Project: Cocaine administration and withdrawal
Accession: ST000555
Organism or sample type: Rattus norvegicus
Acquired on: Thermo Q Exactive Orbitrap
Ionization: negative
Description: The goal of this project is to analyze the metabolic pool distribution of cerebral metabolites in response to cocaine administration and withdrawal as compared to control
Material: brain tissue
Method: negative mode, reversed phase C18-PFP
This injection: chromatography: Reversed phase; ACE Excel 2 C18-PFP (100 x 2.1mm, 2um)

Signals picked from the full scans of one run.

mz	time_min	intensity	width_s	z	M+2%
284.1	2.90	5.7e3	3	-	-
972.7	2.90	5.6e3	4	-	-
330.1	2.90	3.0e4	2	1	-
859.2	2.90	2.5e4	2	-	-
659.9	2.90	1.2e4	2	-	-
428.2	2.90	1.1e4	2	-	-
429.4	2.90	8.6e3	3	-	-
905.1	2.90	8.0e3	2	-	-
494.5	2.90	7.5e3	2	-	-
984.1	2.90	7.2e3	3	-	-
644.0	2.90	6.7e3	4	-	-
913.1	2.90	6.6e3	2	-	-
240.2	2.90	6.3e3	4	-	-
786.3	2.90	6.0e3	3	-	-
279.2	2.90	5.9e3	2	-	-
169.1	2.90	5.8e3	5	-	-
841.0	2.91	3.9e4	2	1	-
894.1	2.91	3.9e4	2	1	-
839.0	2.91	3.1e4	2	1	-
640.0	2.91	2.5e4	2	-	-
328.3	2.91	1.4e4	2	1	-
436.8	2.91	1.2e4	3	-	-
637.5	2.91	1.2e4	3	1	-
750.6	2.91	1.2e4	3	-	-
878.9	2.91	1.1e4	3	-	-
692.0	2.91	9.1e3	4	1	-
457.2	2.91	9.1e3	2	-	-
984.8	2.91	9.1e3	3	1	-
659.4	2.91	8.3e3	4	-	-
634.0	2.91	6.8e3	3	-	-
562.1	2.91	6.4e3	4	-	-
592.2	2.91	6.0e3	2	-	-
880.6	2.91	5.8e3	3	1	-
302.2	2.91	4.5e4	2	1	12
181.1	2.91	4.3e4	2	-	-
641.9	2.91	2.2e4	3	1	-
843.0	2.91	2.1e4	3	1	-
748.6	2.91	2.0e4	2	-	-
824.9	2.91	2.0e4	2	1	-
183.0	2.91	1.9e4	2	-	-
